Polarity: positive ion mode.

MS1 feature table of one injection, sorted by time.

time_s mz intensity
570 393.213 8.8e3
570 310.314 8.7e3
570 167.996 7.1e3
570 316.933 6.8e3
570 382.315 4.0e3
571 217.107 9.1e3
571 220.023 5.2e3
571 166.106 6.9e3
571 450.292 3.3e3
572 229.142 7.8e3
573 531.406 2.5e4
574 444.330 3.7e3
575 220.026 5.1e3
577 217.107 9.2e3
583 236.070 3.8e3
583 783.566 3.5e3
584 220.023 5.2e3
584 444.332 3.6e3
584 229.139 7.8e3
585 220.026 5.1e3
585 361.237 3.8e3
586 220.023 5.1e3
590 229.142 7.8e3
593 450.290 3.2e3
594 416.364 8.5e3
594 444.329 3.5e3
595 738.543 3.4e3
597 236.070 4.2e3
600 332.337 1.5e4
600 393.217 9.5e3
600 312.331 9.2e3
600 316.935 7.4e3
600 280.097 7.0e3
600 310.313 5.7e3
601 413.263 5.1e3
601 236.073 5.1e3
601 248.055 4.0e3
601 810.596 4.0e3
601 125.084 2.0e4
601 229.142 8.2e3
602 136.021 4.7e3
602 217.104 1.0e4
604 450.292 3.3e3
605 123.092 1.2e4
605 226.952 4.5e3
605 385.344 4.0e3
606 722.549 3.9e3
606 229.139 7.2e3
607 138.102 6.8e3
607 832.578 3.5e3
609 558.482 1.8e4
609 518.493 1.1e4
610 492.476 4.1e3
610 137.107 3.8e3
610 149.081 4.9e3
612 236.073 4.6e3
613 220.023 6.0e3
613 229.139 7.6e3
614 226.952 5.1e3
614 450.287 3.3e3
614 217.104 9.8e3
615 109.076 5.3e3
615 248.055 3.4e3
616 110.071 5.5e3
622 236.073 5.1e3
625 279.092 8.9e3
625 229.139 7.1e3
625 226.952 5.4e3
626 217.104 9.3e3
630 216.919 2.5e4
630 370.357 9.9e3
630 312.330 9.2e3
630 393.215 7.3e3
630 167.995 5.9e3
630 141.001 5.8e3
630 280.098 5.6e3
631 111.091 9.7e3
631 150.102 5.1e3
631 768.548 4.6e3
631 811.597 3.5e3
632 97.075 5.4e3
634 437.192 5.1e3
634 199.188 3.4e3
635 229.139 8.0e3
635 877.722 4.1e3
635 338.339 3.4e3
635 118.121 2.4e4
635 669.416 2.3e4
635 106.059 1.8e4
635 361.235 1.5e4
635 121.966 1.1e4
635 236.070 1.1e4
635 359.239 1.1e4
635 713.444 1.1e4
635 149.931 1.0e4
635 166.107 9.1e3
635 185.114 6.7e3
635 301.076 5.7e3
635 326.875 5.7e3
635 254.138 5.4e3
635 100.112 3.9e3
635 177.112 3.2e3
635 191.128 3.2e3
635 158.963 2.1e4
635 165.112 2.1e4
635 217.104 1.1e4
635 148.086 8.1e3
635 189.114 5.4e3
635 204.123 3.6e3
636 666.483 1.8e4
636 880.573 1.6e4
636 524.275 9.2e3
636 918.541 8.5e3
636 771.499 7.6e3
636 213.112 3.9e3
636 858.591 1.8e4
636 795.572 1.8e4
636 912.516 1.4e4
636 393.208 1.3e4
636 818.596 1.2e4
636 309.087 8.5e3
636 790.553 2.4e4
636 198.937 2.2e4
636 494.809 2.0e4
636 779.058 1.9e4
636 842.520 1.9e4
636 385.900 1.5e4
636 722.511 1.2e4
636 860.613 1.2e4
636 806.082 8.7e3
636 731.525 8.6e3
636 240.965 7.6e3
636 859.612 7.6e3
636 738.524 7.4e3
636 890.516 6.4e3
636 759.061 6.3e3
636 199.951 5.7e3
636 268.060 5.0e3
636 773.611 2.5e4
636 321.209 2.4e4
636 791.555 2.3e4
636 386.759 2.1e4
636 362.238 2.1e4
636 410.760 2.1e4
636 381.740 2.0e4
636 751.048 1.8e4
636 463.741 1.8e4
636 404.784 1.8e4
636 395.757 1.8e4
636 793.069 1.7e4
636 477.756 1.7e4
636 838.626 1.6e4
636 380.268 1.5e4
636 753.538 1.5e4
636 716.516 1.5e4
636 405.786 1.4e4
636 797.622 1.4e4
636 764.056 1.4e4
636 409.752 1.3e4
636 689.553 1.3e4
636 435.768 1.3e4
636 721.575 1.3e4
636 777.549 1.2e4
636 339.219 1.2e4
636 336.220 1.1e4
636 364.258 1.1e4
636 257.939 1.1e4
636 450.297 1.0e4
636 331.843 1.0e4
636 390.774 9.8e3
636 361.271 9.8e3
636 717.588 9.6e3
636 736.584 9.2e3
636 397.753 9.2e3
636 772.056 9.1e3
636 461.801 9.0e3
636 383.788 8.9e3
636 346.257 8.0e3
636 473.735 7.6e3
636 293.177 7.4e3
636 334.203 6.4e3
636 360.220 6.4e3
636 786.065 6.4e3
636 384.283 6.2e3
636 816.053 6.0e3
636 369.742 5.9e3
636 456.759 5.9e3
636 817.584 5.6e3
636 623.500 5.3e3
636 487.742 5.1e3
636 611.540 4.7e3
636 435.306 4.2e3
636 469.768 3.6e3
637 603.534 2.4e4
637 627.534 1.9e4
637 577.517 1.7e4
637 248.900 1.6e4
637 700.524 1.5e4
637 601.516 1.5e4
637 575.502 1.3e4
